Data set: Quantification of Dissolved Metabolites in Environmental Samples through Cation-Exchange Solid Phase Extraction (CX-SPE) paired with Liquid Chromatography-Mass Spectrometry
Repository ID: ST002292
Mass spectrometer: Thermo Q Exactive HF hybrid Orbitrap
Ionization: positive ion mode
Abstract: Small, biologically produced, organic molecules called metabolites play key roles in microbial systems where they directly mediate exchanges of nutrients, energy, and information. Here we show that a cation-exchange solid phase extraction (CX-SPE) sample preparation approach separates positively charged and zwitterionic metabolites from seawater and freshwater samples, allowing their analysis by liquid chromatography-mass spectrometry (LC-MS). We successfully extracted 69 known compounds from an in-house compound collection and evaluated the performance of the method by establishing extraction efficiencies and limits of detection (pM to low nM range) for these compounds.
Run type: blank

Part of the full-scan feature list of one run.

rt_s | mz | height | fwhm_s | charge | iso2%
407 | 250.051 | 4.4e5 | 55 | 1 | -
408 | 75.056 | 2.6e5 | 104 | - | -
415 | 137.046 | 3.2e5 | 14 | 1 | -
417 | 457.069 | 1.8e5 | 20 | 1 | -
418 | 225.208 | 1.7e5 | 143 | - | -
420 | 87.092 | 1.2e7 | 4 | - | -
420 | 111.092 | 8.9e6 | 4 | - | -
420 | 97.077 | 5.5e6 | 4 | - | -
420 | 112.087 | 5.3e6 | 4 | 1 | -
420 | 73.077 | 4.4e6 | 4 | - | -
420 | 101.071 | 4.4e6 | 4 | - | -
420 | 98.072 | 3.3e6 | 4 | - | -
420 | 124.087 | 2.7e6 | 4 | 1 | -
420 | 85.077 | 2.4e6 | 4 | - | -
420 | 113.108 | 2.0e6 | 4 | - | -
420 | 83.061 | 1.9e6 | 713 | 1 | -
420 | 110.072 | 1.5e6 | 4 | - | -
420 | 129.103 | 1.4e6 | 4 | - | -
420 | 140.082 | 1.2e6 | 4 | - | -
420 | 126.103 | 1.2e6 | 4 | - | -
420 | 122.072 | 1.1e6 | 4 | - | -
420 | 136.087 | 1.1e6 | 4 | - | -
420 | 99.092 | 1.1e6 | 4 | - | -
420 | 154.098 | 9.0e5 | 5 | - | -
420 | 151.098 | 8.7e5 | 5 | - | -
420 | 115.087 | 7.3e5 | 4 | - | -
420 | 163.098 | 7.0e5 | 4 | - | -
420 | 109.076 | 6.8e5 | 49 | 1 | 6
420 | 101.108 | 6.6e5 | 7 | - | -
420 | 150.103 | 6.3e5 | 4 | - | -
420 | 138.103 | 6.2e5 | 4 | - | -
420 | 125.108 | 5.7e5 | 4 | - | -
420 | 165.114 | 5.5e5 | 4 | - | -
420 | 127.087 | 5.1e5 | 4 | - | -
420 | 139.098 | 5.0e5 | 4 | - | -
420 | 149.082 | 5.0e5 | 4 | - | -
420 | 113.071 | 4.9e5 | 4 | - | -
420 | 168.113 | 4.8e5 | 4 | - | -
420 | 125.071 | 4.6e5 | 4 | - | -
420 | 126.067 | 4.3e5 | 4 | - | -
420 | 103.087 | 4.0e5 | 4 | - | -
420 | 178.109 | 3.9e5 | 6 | - | -
420 | 190.109 | 3.9e5 | 4 | - | -
420 | 175.098 | 3.8e5 | 5 | - | -
420 | 148.087 | 3.8e5 | 4 | - | -
420 | 84.056 | 3.7e5 | 4 | - | -
420 | 139.123 | 3.6e5 | 4 | - | -
420 | 166.098 | 3.6e5 | 4 | - | -
420 | 100.087 | 3.5e5 | 4 | - | -
420 | 145.097 | 3.3e5 | 6 | - | -
420 | 167.093 | 3.3e5 | 5 | - | -
420 | 102.067 | 3.2e5 | 7 | - | -
420 | 152.082 | 3.1e5 | 4 | - | -
420 | 140.118 | 3.1e5 | 4 | - | -
420 | 142.098 | 3.0e5 | 5 | - | -
420 | 99.056 | 3.0e5 | 4 | - | -
420 | 139.087 | 2.9e5 | 4 | - | -
420 | 108.056 | 2.8e5 | 6 | - | -
420 | 128.082 | 2.7e5 | 4 | - | -
420 | 143.118 | 2.6e5 | 4 | - | -
420 | 170.093 | 2.6e5 | 6 | - | -
420 | 195.124 | 2.5e5 | 4 | - | -
420 | 138.066 | 2.4e5 | 4 | - | -
420 | 117.066 | 2.4e5 | 7 | - | -
420 | 180.113 | 2.3e5 | 6 | - | -
420 | 156.077 | 2.2e5 | 4 | - | -
420 | 123.092 | 2.1e5 | 4 | - | -
420 | 134.072 | 2.0e5 | 5 | - | -
420 | 412.390 | 2.0e5 | 4 | - | -
420 | 189.114 | 1.8e5 | 4 | - | -
420 | 232.119 | 1.7e5 | 4 | - | -
420 | 216.125 | 1.7e5 | 6 | - | -
420 | 70.066 | 1.7e5 | 4 | - | -
420 | 131.082 | 1.6e5 | 6 | - | -
420 | 162.103 | 1.6e5 | 4 | - | -
420 | 245.981 | 3.6e5 | 15 | 1 | -
420 | 287.008 | 3.1e5 | 15 | 1 | -
421 | 318.123 | 5.1e5 | 14 | 1 | 6
421 | 118.123 | 2.8e5 | 22 | - | -
421 | 194.085 | 2.6e5 | 164 | - | -
422 | 202.017 | 2.3e5 | 9 | - | -
424 | 212.095 | 4.4e7 | 616 | 1 | 1
425 | 271.152 | 1.9e5 | 255 | - | -
426 | 423.183 | 6.6e5 | 163 | 1 | 9
426 | 60.058 | 3.3e5 | 421 | - | -
426 | 257.153 | 1.8e5 | 21 | - | -
432 | 109.076 | 3.8e5 | 58 | - | -
433 | 75.056 | 2.9e5 | 56 | - | -
435 | 127.073 | 1.9e5 | 94 | - | -
438 | 60.058 | 3.5e5 | 15 | - | -
440 | 431.287 | 1.8e5 | 18 | 1 | -
441 | 229.126 | 2.0e5 | 27 | - | -
446 | 62.061 | 2.4e5 | 87 | - | -
447 | 128.954 | 2.5e5 | 55 | - | -
450 | 247.136 | 2.0e5 | 26 | - | -
451 | 231.134 | 2.4e5 | 215 | - | -
452 | 171.113 | 2.0e6 | 580 | - | -
453 | 186.124 | 1.9e6 | 181 | - | -
455 | 180.008 | 1.5e6 | 17 | - | -
455 | 119.992 | 2.0e5 | 18 | - | -
456 | 60.045 | 7.3e5 | 43 | - | -
456 | 60.058 | 4.4e5 | 28 | - | -
456 | 62.061 | 2.8e5 | 15 | - | -
457 | 165.988 | 1.7e5 | 15 | - | -
458 | 181.011 | 9.0e7 | 17 | 1 | -
458 | 239.065 | 1.3e6 | 15 | 1 | -
459 | 213.123 | 6.5e5 | 211 | - | -
459 | 159.077 | 1.8e5 | 540 | - | -
468 | 118.087 | 1.6e6 | 17 | 1 | -
472 | 431.287 | 1.8e5 | 10 | 1 | -
479 | 85.077 | 3.0e5 | 4 | - | -
484 | 100.113 | 1.8e5 | 131 | - | -
489 | 60.058 | 4.0e5 | 21 | - | -
492 | 230.048 | 1.9e6 | 13 | 1 | 4
498 | 111.092 | 8.2e6 | 4 | - | -
498 | 181.012 | 4.6e6 | 4 | - | -
498 | 97.077 | 3.7e6 | 4 | - | -
498 | 87.092 | 3.2e6 | 4 | - | -
498 | 113.108 | 2.0e6 | 4 | - | -
498 | 98.072 | 1.1e6 | 4 | - | -
498 | 109.076 | 9.9e5 | 4 | 1 | -
498 | 110.072 | 9.5e5 | 4 | - | -
498 | 126.103 | 8.8e5 | 4 | - | -
498 | 136.087 | 7.0e5 | 4 | - | -
498 | 122.072 | 6.5e5 | 4 | - | -
498 | 99.092 | 6.3e5 | 4 | - | -
498 | 125.108 | 5.9e5 | 4 | - | -
498 | 129.103 | 5.9e5 | 4 | - | -
498 | 150.103 | 5.8e5 | 4 | - | -
498 | 154.098 | 5.1e5 | 5 | - | -
498 | 151.098 | 5.0e5 | 4 | - | -
498 | 138.103 | 5.0e5 | 4 | - | -
498 | 140.082 | 5.0e5 | 4 | - | -
498 | 163.098 | 4.7e5 | 4 | - | -
498 | 412.390 | 4.4e5 | 4 | - | -
498 | 139.123 | 4.3e5 | 4 | - | -
498 | 165.114 | 4.2e5 | 4 | - | -
498 | 168.113 | 3.8e5 | 4 | - | -
498 | 473.265 | 3.7e5 | 4 | 1 | -
498 | 85.077 | 3.4e5 | 4 | - | -
498 | 148.087 | 3.3e5 | 4 | - | -
498 | 149.082 | 3.2e5 | 4 | - | -
498 | 140.118 | 2.9e5 | 4 | - | -
498 | 190.108 | 2.8e5 | 4 | - | -
498 | 127.087 | 2.7e5 | 4 | - | -
498 | 115.087 | 2.6e5 | 4 | - | -
498 | 178.108 | 2.6e5 | 14 | - | -
498 | 166.098 | 2.2e5 | 4 | - | -
498 | 123.092 | 2.2e5 | 4 | - | -
498 | 141.102 | 2.1e5 | 6 | - | -
498 | 139.087 | 2.1e5 | 4 | - | -
498 | 103.087 | 2.1e5 | 4 | - | -
498 | 142.098 | 2.0e5 | 4 | - | -
498 | 365.207 | 2.0e5 | 4 | - | -
498 | 126.066 | 1.9e5 | 4 | - | -
498 | 167.093 | 1.9e5 | 4 | - | -
498 | 143.118 | 1.8e5 | 4 | - | -
498 | 100.087 | 1.8e5 | 4 | - | -
498 | 152.082 | 1.7e5 | 4 | - | -
498 | 134.071 | 1.7e5 | 4 | - | -
498 | 195.124 | 1.6e5 | 4 | - | -
498 | 180.113 | 1.6e5 | 7 | - | -
498 | 162.103 | 1.6e5 | 4 | - | -
498 | 128.082 | 1.6e5 | 9 | - | -
499 | 60.058 | 4.2e5 | 8 | - | -
504 | 128.954 | 2.4e5 | 27 | - | -
504 | 139.050 | 2.0e5 | 11 | - | -
508 | 75.056 | 2.2e5 | 36 | - | -
513 | 194.118 | 7.4e5 | 17 | - | -
513 | 62.061 | 2.8e5 | 25 | - | -
513 | 213.094 | 1.8e5 | 8 | - | -
517 | 60.045 | 8.0e5 | 60 | - | -
517 | 183.048 | 3.9e5 | 13 | 1 | 6
518 | 197.040 | 2.1e5 | 8 | - | -
519 | 199.038 | 2.1e5 | 10 | - | -
523 | 60.058 | 4.5e5 | 26 | - | -
525 | 127.073 | 1.6e5 | 29 | - | -
527 | 75.056 | 2.2e5 | 28 | - | -
529 | 445.165 | 2.1e6 | 71 | 1 | -
531 | 122.082 | 1.3e6 | 11 | 1 | -
536 | 60.058 | 4.4e5 | 5 | - | -
538 | 128.954 | 3.3e5 | 40 | - | -
539 | 236.073 | 3.2e5 | 215 | - | -
540 | 60.058 | 4.5e5 | 8 | - | -
542 | 234.077 | 6.8e6 | 215 | 1 | -
542 | 250.051 | 9.1e5 | 211 | - | -
542 | 104.071 | 7.8e5 | 147 | - | -
542 | 95.025 | 1.8e5 | 19 | - | -
545 | 270.148 | 1.9e6 | 256 | - | -
546 | 183.965 | 1.7e5 | 10 | - | -
548 | 60.058 | 4.6e5 | 5 | - | -
551 | 224.128 | 4.9e5 | 12 | 1 | -
551 | 447.160 | 1.7e5 | 70 | - | -
553 | 109.076 | 3.1e5 | 102 | - | -
554 | 87.092 | 2.0e6 | 7 | 1 | -
554 | 111.092 | 1.2e6 | 8 | - | -
554 | 73.077 | 1.1e6 | 8 | - | -
554 | 101.071 | 8.4e5 | 9 | - | -
554 | 98.072 | 5.2e5 | 10 | - | -
554 | 85.077 | 4.8e5 | 8 | - | -
554 | 113.108 | 3.8e5 | 7 | - | -
554 | 129.103 | 1.9e5 | 9 | - | -
554 | 99.092 | 1.6e5 | 9 | - | -
556 | 118.087 | 3.9e5 | 784 | - | -
557 | 97.077 | 6.7e5 | 9 | - | -
557 | 181.012 | 5.6e5 | 10 | - | -
557 | 140.082 | 1.7e5 | 9 | - | -
559 | 205.090 | 3.6e5 | 13 | 1 | -
560 | 60.045 | 8.8e5 | 39 | - | -
560 | 116.071 | 1.6e5 | 10 | - | -
562 | 194.118 | 8.0e6 | 12 | 1 | 1
562 | 339.621 | 2.3e5 | 71 | 2 | -
564 | 60.045 | 9.1e5 | 5 | - | -
564 | 62.061 | 3.0e5 | 14 | - | -
567 | 292.036 | 2.2e5 | 18 | 1 | 41
567 | 503.124 | 1.7e5 | 16 | 1 | 50
570 | 117.114 | 5.2e5 | 21 | 1 | -
570 | 153.090 | 2.4e5 | 18 | - | -
571 | 245.186 | 3.2e6 | 13 | 1 | 1
574 | 104.107 | 1.6e6 | 27 | - | -
575 | 86.097 | 2.6e6 | 27 | 1 | -
576 | 229.097 | 1.6e5 | 7 | - | -
577 | 104.071 | 8.2e5 | 89 | - | -
577 | 368.042 | 2.1e5 | 9 | - | -
577 | 579.130 | 1.6e5 | 9 | 1 | -
577 | 60.058 | 5.2e5 | 34 | - | -
577 | 62.061 | 3.2e5 | 330 | - | -
578 | 106.087 | 8.6e5 | 17 | 1 | -
578 | 62.983 | 2.1e5 | 189 | - | -
589 | 87.092 | 2.0e6 | 13 | 1 | -
589 | 73.077 | 1.2e6 | 22 | 1 | -
589 | 111.092 | 1.1e6 | 15 | - | -
589 | 101.071 | 8.6e5 | 22 | 1 | -
589 | 97.077 | 7.1e5 | 21 | 1 | 3
589 | 98.072 | 6.5e5 | 22 | 1 | -
589 | 181.012 | 6.0e5 | 9 | - | -
589 | 85.077 | 4.4e5 | 21 | - | -
589 | 113.108 | 3.3e5 | 11 | - | -
589 | 129.103 | 2.3e5 | 21 | - | -
589 | 75.056 | 2.2e5 | 45 | - | -
589 | 114.103 | 2.1e5 | 14 | - | -
589 | 115.087 | 2.0e5 | 42 | - | -
589 | 140.082 | 1.9e5 | 21 | - | -
589 | 99.092 | 1.9e5 | 15 | - | -
589 | 130.098 | 1.9e5 | 13 | - | -
589 | 102.067 | 1.7e5 | 16 | - | -
589 | 103.087 | 1.7e5 | 16 | - | -
589 | 154.098 | 1.7e5 | 21 | - | -
594 | 212.033 | 1.7e5 | 202 | - | -
598 | 60.058 | 5.3e5 | 29 | - | -
602 | 60.045 | 9.6e5 | 42 | - | -
612 | 87.092 | 9.0e5 | 4 | 1 | -
620 | 275.992 | 1.8e5 | 12 | 1 | -
626 | 60.058 | 5.0e5 | 6 | - | -
631 | 60.058 | 5.0e5 | 14 | - | -
633 | 87.092 | 1.1e6 | 11 | - | -
633 | 101.071 | 4.6e5 | 16 | - | -
636 | 130.047 | 8.0e5 | 12 | 1 | 5
636 | 113.108 | 1.7e5 | 12 | - | -
647 | 60.058 | 4.8e5 | 10 | - | -
653 | 130.123 | 2.0e5 | 233 | 1 | -
658 | 87.092 | 7.4e5 | 12 | 1 | -
660 | 60.058 | 4.5e5 | 10 | - | -
667 | 87.092 | 6.7e5 | 4 | 1 | -
671 | 60.058 | 4.7e5 | 6 | - | -
683 | 60.058 | 4.6e5 | 10 | - | -
690 | 60.058 | 4.9e5 | 22 | - | -
696 | 353.056 | 2.0e6 | 17 | 1 | 2
696 | 375.038 | 3.7e5 | 18 | 1 | -
696 | 397.020 | 1.7e5 | 18 | 1 | -
698 | 146.093 | 1.7e5 | 11 | - | -
709 | 87.092 | 7.2e5 | 4 | - | -
723 | 60.058 | 4.6e5 | 4 | - | -
728 | 60.058 | 4.5e5 | 7 | - | -
734 | 60.058 | 5.1e5 | 13 | - | -
741 | 87.092 | 4.2e5 | 4 | - | -
753 | 60.058 | 4.7e5 | 9 | - | -
761 | 377.146 | 1.4e6 | 12 | - | -
761 | 372.191 | 1.1e6 | 11 | - | -
761 | 399.128 | 2.0e5 | 12 | - | -
761 | 376.143 | 1.9e5 | 12 | - | -
771 | 60.058 | 4.9e5 | 4 | - | -
773 | 189.005 | 4.5e5 | 11 | 1 | -
773 | 167.023 | 2.9e5 | 9 | 1 | -
774 | 228.998 | 1.6e5 | 12 | - | -
775 | 60.058 | 4.7e5 | 21 | - | -
775 | 173.031 | 2.8e5 | 12 | - | -
775 | 216.995 | 1.7e5 | 12 | - | -
789 | 234.918 | 2.5e5 | 90 | - | -
790 | 128.954 | 2.3e6 | 168 | - | -
790 | 87.092 | 3.0e5 | 4 | - | -
795 | 60.058 | 4.5e5 | 5 | - | -
799 | 62.983 | 3.4e5 | 276 | - | -
799 | 87.092 | 3.0e5 | 4 | - | -
799 | 144.928 | 2.5e5 | 167 | - | -
820 | 60.058 | 4.8e5 | 11 | - | -
830 | 60.058 | 4.7e5 | 13 | - | -
840 | 87.092 | 2.5e5 | 4 | - | -
841 | 102.092 | 1.9e5 | 46 | - | -
856 | 168.946 | 1.9e5 | 93 | - | -
858 | 179.035 | 2.1e5 | 322 | 1 | 46
861 | 164.921 | 2.4e5 | 51 | - | -
867 | 268.947 | 3.0e5 | 17 | 1 | -
868 | 87.092 | 6.2e5 | 4 | - | -
868 | 111.092 | 2.6e5 | 4 | - | -
873 | 246.965 | 1.3e6 | 15 | 1 | 4
873 | 694.917 | 1.6e5 | 11 | 1 | 16
873 | 319.107 | 6.0e6 | 12 | 1 | 4
873 | 470.941 | 8.5e5 | 12 | 1 | 9
873 | 287.991 | 6.2e5 | 15 | 1 | -
873 | 117.114 | 4.7e5 | 82 | - | -
873 | 448.959 | 2.6e5 | 11 | 1 | 8
873 | 465.985 | 1.9e5 | 11 | 1 | 8
874 | 60.045 | 1.6e6 | 284 | - | -
878 | 366.914 | 1.7e5 | 19 | - | -
884 | 156.949 | 1.6e5 | 12 | - | -
890 | 164.921 | 7.7e5 | 14 | - | -
892 | 284.870 | 2.0e5 | 11 | - | -
893 | 354.027 | 1.6e5 | 16 | - | -
897 | 335.102 | 2.2e5 | 10 | 1 | -
898 | 257.092 | 3.6e5 | 9 | 1 | 6
900 | 60.058 | 7.2e5 | 88 | - | -
900 | 133.028 | 5.2e5 | 9 | - | -
901 | 137.983 | 3.9e5 | 13 | - | -
901 | 252.977 | 1.7e5 | 12 | - | -
902 | 215.081 | 4.8e6 | 12 | 1 | 4
905 | 60.065 | 2.2e6 | 794 | - | -
906 | 100.076 | 1.8e5 | 33 | - | -
906 | 257.933 | 1.6e5 | 17 | - | -
907 | 270.148 | 3.1e6 | 11 | 1 | 5
907 | 142.939 | 8.6e5 | 33 | - | -
907 | 262.888 | 8.0e5 | 24 | - | -
907 | 382.837 | 3.4e5 | 11 | - | -
910 | 284.870 | 2.2e5 | 19 | - | -
912 | 164.921 | 8.8e5 | 113 | - | -
919 | 204.913 | 2.4e5 | 383 | - | -
971 | 62.061 | 1.6e5 | 329 | - | -
1014 | 60.058 | 5.6e5 | 362 | - | -
1069 | 87.092 | 7.1e5 | 4 | - | -
1069 | 156.991 | 1.6e5 | 4 | - | -
1133 | 87.092 | 2.7e5 | 4 | - | -
1188 | 87.092 | 5.7e5 | 6 | - | -
1241 | 62.983 | 3.6e5 | 381 | - | -
1273 | 145.076 | 1.6e5 | 317 | - | -
1274 | 179.035 | 2.1e5 | 239 | - | -
1289 | 128.954 | 3.0e6 | 365 | 1 | -
1289 | 234.918 | 4.0e5 | 223 | - | -
1289 | 274.911 | 2.1e5 | 205 | - | -
1290 | 168.946 | 2.9e5 | 300 | - | -
1290 | 144.928 | 2.4e5 | 369 | - | -
1292 | 73.077 | 2.2e6 | 5 | - | -
1292 | 87.092 | 1.3e6 | 4 | - | -
1292 | 111.092 | 8.5e5 | 4 | - | -
1292 | 126.103 | 4.6e5 | 4 | - | -
1292 | 102.092 | 3.5e5 | 414 | - | -
1292 | 103.087 | 3.3e5 | 4 | - | -
1294 | 86.061 | 2.3e5 | 6 | - | -
